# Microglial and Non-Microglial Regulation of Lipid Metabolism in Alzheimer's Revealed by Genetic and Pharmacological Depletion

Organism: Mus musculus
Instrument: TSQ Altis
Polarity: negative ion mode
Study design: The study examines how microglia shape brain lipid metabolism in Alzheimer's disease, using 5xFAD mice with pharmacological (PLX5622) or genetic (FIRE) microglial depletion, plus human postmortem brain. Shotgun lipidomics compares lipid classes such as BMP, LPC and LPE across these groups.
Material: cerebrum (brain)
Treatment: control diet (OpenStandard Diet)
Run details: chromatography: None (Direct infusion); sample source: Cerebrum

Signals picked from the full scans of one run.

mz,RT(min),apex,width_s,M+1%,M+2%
737.8,0.05,7.5e4,4,-,-
724.9,0.05,6.9e4,2,-,-
735.7,0.05,6.9e4,3,-,-
793.6,0.05,5.9e4,3,-,-
985.5,0.05,5.3e4,2,47,-
962.6,0.05,4.6e4,3,-,-
932.8,0.05,4.3e4,6,-,-
952.6,0.05,3.9e4,2,-,-
975.4,0.05,3.6e4,4,-,-
965.6,0.05,2.8e4,3,-,-
984.1,0.05,2.5e4,3,-,-
948.6,0.05,2.3e4,4,-,-
732.1,0.05,2.1e4,6,-,-
942.2,0.05,2.1e4,3,-,-
981.9,0.05,1.9e4,4,-,-
904.7,0.05,1.8e4,2,-,-
516.8,0.06,9.9e4,3,-,-
889.7,0.06,9.2e4,4,-,-
520.7,0.06,9.0e4,3,-,-
500.7,0.06,8.7e4,2,-,-
679.4,0.06,8.6e4,3,33,-
519.7,0.06,7.6e4,5,-,-
865.7,0.06,7.5e4,2,65,-
880.6,0.06,6.9e4,2,59,-
857.6,0.06,6.0e4,5,-,-
517.7,0.06,5.6e4,3,-,-
511.3,0.06,4.5e4,3,-,-
508.4,0.06,4.5e4,3,-,-
870.7,0.06,4.1e4,3,-,-
507.4,0.06,4.1e4,3,-,-
674.4,0.06,3.9e4,3,-,-
667.7,0.06,3.4e4,2,-,-
695.4,0.06,3.4e4,3,-,-
969.7,0.06,3.2e4,3,-,-
606.2,0.06,3.1e4,2,-,-
831.8,0.06,3.0e4,4,-,-
973.9,0.06,2.9e4,3,-,-
597.8,0.06,2.8e4,2,-,-
689.6,0.06,2.6e4,3,-,-
605.1,0.06,2.6e4,3,-,-
997.8,0.06,2.2e4,2,-,-
596.5,0.06,1.8e4,3,-,-
606.8,0.07,8.1e4,3,-,-
524.9,0.07,7.4e4,2,-,-
591.5,0.07,6.7e4,2,-,-
581.0,0.07,6.2e4,4,-,-
595.1,0.07,6.0e4,3,-,-
558.8,0.07,5.8e4,2,-,-
514.2,0.07,5.5e4,3,-,-
539.0,0.07,5.5e4,3,-,-
542.7,0.07,5.3e4,2,-,-
535.7,0.07,5.0e4,2,-,-
545.8,0.07,4.8e4,2,-,-
538.3,0.07,4.7e4,2,-,-
524.2,0.07,4.5e4,3,-,-
589.3,0.07,4.2e4,3,57,-
684.5,0.07,3.7e4,4,-,-
577.8,0.07,3.5e4,2,-,-
588.1,0.07,3.5e4,2,-,-
614.8,0.07,3.3e4,8,-,-
536.4,0.07,3.2e4,2,-,-
958.6,0.07,2.8e4,4,-,-
990.8,0.07,2.8e4,5,88,-
961.6,0.07,2.4e4,4,-,-
650.6,0.07,1.8e4,4,-,-
600.6,0.08,1.0e5,2,41,-
602.5,0.08,7.2e4,3,-,-
586.5,0.08,6.8e4,3,-,-
504.9,0.08,6.6e4,2,-,-
534.8,0.08,6.5e4,2,-,-
532.8,0.08,6.2e4,4,-,-
531.1,0.08,5.4e4,5,-,-
537.4,0.08,5.1e4,2,-,-
566.4,0.08,5.1e4,3,-,-
571.9,0.08,5.0e4,2,-,-
758.7,0.08,4.8e4,5,-,-
615.9,0.08,4.7e4,2,-,-
617.4,0.08,4.5e4,3,-,-
548.3,0.08,4.4e4,3,-,-
747.2,0.08,4.3e4,4,-,-
500.2,0.08,4.2e4,5,-,-
701.3,0.08,4.1e4,3,-,-
664.2,0.08,4.1e4,5,-,-
530.4,0.08,4.0e4,5,-,-
765.7,0.08,3.9e4,4,-,-
619.6,0.08,3.6e4,4,-,-
681.6,0.08,3.6e4,3,-,-
529.3,0.08,3.5e4,3,-,-
610.4,0.08,3.4e4,4,-,-
549.3,0.08,3.1e4,2,-,-
666.6,0.08,2.9e4,5,-,-
662.5,0.08,2.9e4,4,-,-
519.2,0.08,2.8e4,3,-,-
696.4,0.08,2.8e4,2,-,-
502.1,0.08,2.2e4,3,-,-
676.4,0.08,1.9e4,5,-,-
717.7,0.08,1.7e4,3,-,-
655.5,0.08,1.6e4,4,-,-
796.6,0.09,1.4e5,6,-,-
833.6,0.09,1.4e5,3,-,-
810.6,0.09,1.2e5,4,-,-
821.6,0.09,8.5e4,3,-,-
812.4,0.09,6.6e4,5,-,-
825.8,0.09,6.5e4,2,-,-
825.2,0.09,6.5e4,3,-,-
757.3,0.09,5.6e4,3,-,-
923.8,0.09,4.8e4,3,-,-
951.6,0.09,2.9e4,5,-,-
959.9,0.09,2.8e4,8,79,-
931.5,0.09,2.5e4,3,-,-
963.7,0.09,2.5e4,3,-,-
829.6,0.09,2.3e4,6,-,-
923.2,0.09,2.3e4,7,-,-
925.2,0.09,2.1e4,2,-,-
974.3,0.09,1.8e4,6,-,-
790.6,0.10,3.7e5,3,50,-
885.6,0.10,3.3e5,3,-,-
788.5,0.10,2.5e5,3,40,-
774.6,0.10,1.6e5,3,69,-
768.7,0.10,1.3e5,2,-,-
766.6,0.10,1.2e5,3,74,-
770.5,0.10,1.2e5,2,35,-
778.5,0.10,1.0e5,4,53,-
776.6,0.10,1.0e5,2,43,-
748.5,0.10,8.4e4,2,-,-
884.6,0.10,6.4e4,3,-,-
783.9,0.10,5.9e4,3,68,-
645.5,0.10,5.7e4,5,-,-
503.8,0.10,5.5e4,4,-,-
786.9,0.10,5.4e4,5,-,-
565.7,0.10,5.3e4,5,-,-
611.6,0.10,5.1e4,4,-,-
718.4,0.10,5.0e4,4,-,-
639.0,0.10,4.9e4,5,-,-
759.7,0.10,4.8e4,3,-,-
622.1,0.10,4.6e4,5,-,-
639.5,0.10,4.6e4,5,-,-
700.8,0.10,4.5e4,2,-,-
755.3,0.10,4.2e4,4,-,-
632.8,0.10,3.7e4,5,-,-
953.3,0.10,3.5e4,4,-,-
939.7,0.10,3.5e4,2,47,-
623.6,0.10,3.5e4,3,-,-
921.8,0.10,3.3e4,3,-,-
853.6,0.10,3.3e4,3,-,-
937.3,0.10,3.3e4,5,-,-
636.3,0.10,3.1e4,4,-,-
920.2,0.10,3.1e4,3,48,-
909.4,0.10,3.1e4,4,-,-
781.3,0.10,3.0e4,4,-,-
705.2,0.10,3.0e4,4,-,-
898.6,0.10,2.8e4,3,-,-
900.5,0.10,2.8e4,4,-,-
625.2,0.10,2.7e4,1,-,-
962.5,0.10,2.3e4,6,-,-
947.8,0.10,2.3e4,4,-,-
929.0,0.10,2.2e4,4,-,-
968.7,0.10,2.1e4,2,-,-
945.9,0.10,1.8e4,2,-,-
744.6,0.11,1.3e5,3,-,-
679.5,0.11,1.3e5,2,25,-
751.7,0.11,1.2e5,3,-,-
742.3,0.11,8.1e4,3,-,-
729.5,0.11,7.9e4,3,44,-
720.8,0.11,6.9e4,2,-,-
736.8,0.11,6.7e4,3,-,-
733.6,0.11,5.6e4,2,-,-
659.6,0.11,5.6e4,3,-,-
735.2,0.11,5.5e4,3,71,-
739.7,0.11,5.3e4,3,-,-
820.6,0.11,5.3e4,4,-,-
803.5,0.11,5.2e4,4,-,-
695.4,0.11,5.0e4,3,-,-
734.6,0.11,4.7e4,2,-,-
700.5,0.11,4.6e4,8,-,-
872.6,0.11,4.5e4,2,46,-
724.4,0.11,4.4e4,2,-,-
707.3,0.11,4.4e4,2,-,-
910.5,0.11,4.2e4,4,53,-
675.5,0.11,4.1e4,3,-,-
716.5,0.11,4.0e4,3,-,-
753.3,0.11,4.0e4,7,-,-
731.3,0.11,4.0e4,4,-,-
929.7,0.11,3.9e4,3,-,-
738.2,0.11,3.8e4,5,-,-
715.0,0.11,3.2e4,3,-,-
731.7,0.11,3.1e4,3,-,-
927.7,0.11,2.8e4,3,-,-
902.6,0.11,2.8e4,3,-,-
661.7,0.11,2.8e4,6,-,-
741.2,0.11,2.7e4,3,-,-
992.6,0.11,2.6e4,4,-,-
669.0,0.11,2.2e4,2,-,-
698.6,0.11,1.8e4,5,-,-
999.6,0.11,1.8e4,3,-,-
835.6,0.12,3.8e5,5,-,-
559.8,0.12,1.7e5,5,-,-
561.8,0.12,1.1e5,2,-,-
556.2,0.12,9.0e4,3,40,-
563.6,0.12,8.5e4,4,-,-
564.8,0.12,8.0e4,4,-,-
787.7,0.12,7.9e4,3,-,-
895.3,0.12,7.3e4,2,-,-
797.6,0.12,7.0e4,3,68,-
568.7,0.12,7.0e4,2,-,-
813.4,0.12,6.8e4,2,58,-
554.7,0.12,6.8e4,5,-,-
693.4,0.12,6.6e4,3,-,-
677.0,0.12,6.4e4,4,-,-
501.9,0.12,6.3e4,3,-,-
859.5,0.12,6.3e4,2,83,-
867.7,0.12,6.1e4,3,69,-
818.6,0.12,6.1e4,3,68,-
864.8,0.12,6.0e4,3,-,-
883.6,0.12,6.0e4,4,-,-
841.6,0.12,5.8e4,3,-,-
725.1,0.12,5.7e4,5,-,-
843.7,0.12,5.6e4,4,-,-
541.8,0.12,5.6e4,3,-,-
613.2,0.12,5.5e4,3,57,-
569.9,0.12,5.5e4,4,-,-
831.5,0.12,5.4e4,3,-,-
845.6,0.12,5.4e4,5,-,-
906.3,0.12,5.0e4,4,-,-
634.9,0.12,5.0e4,3,-,-
523.0,0.12,4.9e4,5,-,-
552.3,0.12,4.8e4,3,-,-
518.1,0.12,4.7e4,5,-,-
909.8,0.12,4.6e4,4,-,-
540.2,0.12,4.6e4,3,-,-
735.6,0.12,4.5e4,3,-,-
907.9,0.12,4.5e4,3,-,-
631.3,0.12,4.4e4,4,-,-
894.2,0.12,4.3e4,3,-,-
850.7,0.12,4.2e4,6,-,-
633.3,0.12,4.2e4,3,-,-
914.7,0.12,4.1e4,3,46,-
903.7,0.12,3.8e4,3,-,-
893.6,0.12,3.8e4,3,-,-
805.5,0.12,3.6e4,6,-,-
904.7,0.12,3.6e4,2,-,-
637.7,0.12,3.6e4,4,-,-
830.6,0.12,3.4e4,6,-,-
912.7,0.12,3.3e4,5,90,-
550.4,0.12,3.2e4,2,-,-
913.4,0.12,3.2e4,3,-,-
878.1,0.12,3.1e4,5,-,-
561.3,0.12,2.9e4,4,-,-
877.7,0.12,2.8e4,9,-,-
688.7,0.12,2.8e4,6,-,-
973.3,0.12,2.7e4,3,-,-
785.6,0.12,2.5e4,6,-,-
874.3,0.12,2.5e4,2,-,-
906.9,0.12,2.3e4,8,-,-
995.8,0.12,2.3e4,3,-,-
855.6,0.12,2.2e4,2,-,-
638.3,0.12,1.8e4,5,-,-
650.6,0.12,1.7e4,2,-,-
941.1,0.12,1.4e4,3,-,-
586.7,0.13,1.1e5,3,-,-
514.7,0.13,8.5e4,7,-,-
643.3,0.13,7.7e4,4,-,-
824.6,0.13,7.6e4,2,-,-
574.5,0.13,7.5e4,2,-,-
551.3,0.13,7.3e4,5,-,-
810.9,0.13,7.0e4,5,69,-
522.1,0.13,7.0e4,4,-,-
544.5,0.13,6.9e4,3,-,-
587.7,0.13,6.7e4,3,-,-
547.7,0.13,6.0e4,4,-,-
580.7,0.13,5.9e4,3,-,-
571.6,0.13,5.9e4,3,-,-
536.9,0.13,5.7e4,2,-,-
821.9,0.13,5.4e4,5,-,-
524.5,0.13,4.6e4,2,-,-
539.3,0.13,4.5e4,2,-,-
839.6,0.13,4.4e4,4,-,-
595.5,0.13,4.3e4,4,-,-
553.9,0.13,4.2e4,8,-,-
827.7,0.13,4.1e4,3,-,-
516.3,0.13,4.0e4,6,-,-
525.7,0.13,3.8e4,4,-,-
645.0,0.13,3.8e4,5,-,-
543.2,0.13,3.7e4,4,-,-
576.6,0.13,3.4e4,4,-,-
704.8,0.13,2.8e4,6,-,-
578.2,0.13,2.6e4,4,-,-
654.7,0.13,2.6e4,2,-,-
641.1,0.13,2.5e4,4,-,-
801.7,0.13,2.3e4,8,-,-
562.4,0.13,2.2e4,6,-,-
583.6,0.13,2.2e4,3,-,-
628.4,0.13,2.1e4,3,-,-
651.2,0.13,2.0e4,2,-,-
667.4,0.13,1.9e4,5,-,-
661.3,0.13,1.4e4,7,-,-
972.6,0.13,1.6e4,5,-,-
808.9,0.14,4.6e4,4,-,-
979.6,0.14,2.0e4,4,-,-
919.7,0.14,2.0e4,5,-,-
967.8,0.14,1.8e4,4,-,-
916.7,0.14,1.7e4,2,-,-
952.0,0.14,1.4e4,2,-,-
795.5,0.15,8.8e4,10,-,-
553.1,0.15,7.4e4,5,-,-
762.7,0.15,6.9e4,4,-,-
775.7,0.15,6.4e4,3,74,27
592.6,0.15,6.2e4,4,-,-
857.5,0.15,6.1e4,6,-,-
572.9,0.15,5.9e4,6,-,-
842.7,0.15,5.9e4,5,-,-
504.6,0.15,5.2e4,3,-,-
882.7,0.15,5.0e4,3,-,-
591.1,0.15,4.4e4,5,-,-
695.8,0.15,4.3e4,3,-,-
720.3,0.15,4.1e4,8,-,-
534.9,0.15,4.0e4,5,-,-
754.6,0.15,3.9e4,3,-,-
531.6,0.15,3.7e4,4,-,-
689.3,0.15,3.6e4,3,-,-
919.1,0.15,3.5e4,6,-,-
881.5,0.15,3.5e4,6,-,-
757.8,0.15,3.5e4,3,-,-
637.2,0.15,3.4e4,7,-,-
675.7,0.15,3.4e4,3,-,-
856.2,0.15,3.3e4,4,-,-
692.5,0.15,3.2e4,4,-,-
851.8,0.15,3.1e4,3,-,-
571.0,0.15,3.1e4,5,-,-
875.0,0.15,3.0e4,3,-,-
690.6,0.15,2.8e4,9,-,-
594.6,0.15,2.8e4,6,-,-
871.8,0.15,2.5e4,4,-,-
672.5,0.15,2.3e4,10,-,-
907.5,0.15,2.2e4,2,-,-
928.4,0.15,2.2e4,3,-,-
642.7,0.15,2.1e4,3,-,-
714.5,0.15,2.1e4,7,-,-
916.0,0.15,2.1e4,4,-,-
671.5,0.15,2.0e4,2,-,-
668.5,0.15,2.0e4,2,-,-
898.2,0.15,2.0e4,2,-,-
978.6,0.15,1.8e4,4,-,-
946.9,0.15,1.8e4,2,-,-
596.5,0.15,1.6e4,5,-,-
667.7,0.15,1.4e4,5,-,-
517.1,0.16,6.6e4,4,-,-
720.5,0.16,6.2e4,3,35,-
623.5,0.16,5.6e4,4,-,-
847.7,0.16,5.5e4,3,-,-
595.1,0.16,5.5e4,3,28,-
530.6,0.16,5.4e4,4,-,-
687.5,0.16,5.1e4,4,61,-
735.2,0.16,4.8e4,4,-,-
528.9,0.16,4.7e4,2,-,-
588.8,0.16,4.7e4,5,-,-
624.9,0.16,4.6e4,3,-,-
779.6,0.16,4.4e4,5,-,-
629.6,0.16,4.3e4,3,44,-
590.6,0.16,4.1e4,4,-,-
691.5,0.16,4.0e4,2,-,-
619.1,0.16,3.9e4,6,-,-
593.8,0.16,3.9e4,3,-,-
515.2,0.16,3.8e4,4,-,-
626.5,0.16,3.7e4,7,-,-
611.0,0.16,3.7e4,7,-,-
944.6,0.16,3.7e4,2,-,-
603.8,0.16,3.5e4,4,-,-
612.5,0.16,3.5e4,4,57,-
621.5,0.16,3.5e4,3,-,-
511.2,0.16,3.5e4,4,-,-
599.7,0.16,3.4e4,3,-,-
830.8,0.16,3.3e4,4,-,-
611.7,0.16,3.3e4,3,-,-
682.5,0.16,3.2e4,2,-,-
620.5,0.16,3.2e4,4,-,-
597.1,0.16,3.2e4,5,-,-
627.2,0.16,3.2e4,6,-,-
737.3,0.16,3.2e4,5,-,-
997.0,0.16,2.9e4,3,-,-
934.7,0.16,2.9e4,2,-,-
610.4,0.16,2.7e4,3,-,-
717.8,0.16,2.6e4,3,-,-
741.6,0.16,2.6e4,3,-,-
894.8,0.16,2.6e4,4,-,-
673.9,0.16,2.3e4,3,-,-
609.0,0.16,2.3e4,5,-,-
941.6,0.16,2.3e4,3,49,-
711.6,0.16,2.3e4,5,-,-
681.7,0.16,2.2e4,5,-,-
985.0,0.16,2.2e4,2,-,-
718.8,0.16,2.2e4,4,-,-
683.9,0.16,2.2e4,10,-,-
954.2,0.16,2.1e4,4,40,-
581.3,0.16,2.1e4,8,-,-
729.8,0.16,2.0e4,6,-,-
938.6,0.16,2.0e4,3,-,-
950.6,0.16,1.9e4,3,85,-
714.2,0.16,1.9e4,7,-,-
640.4,0.16,1.9e4,2,-,-
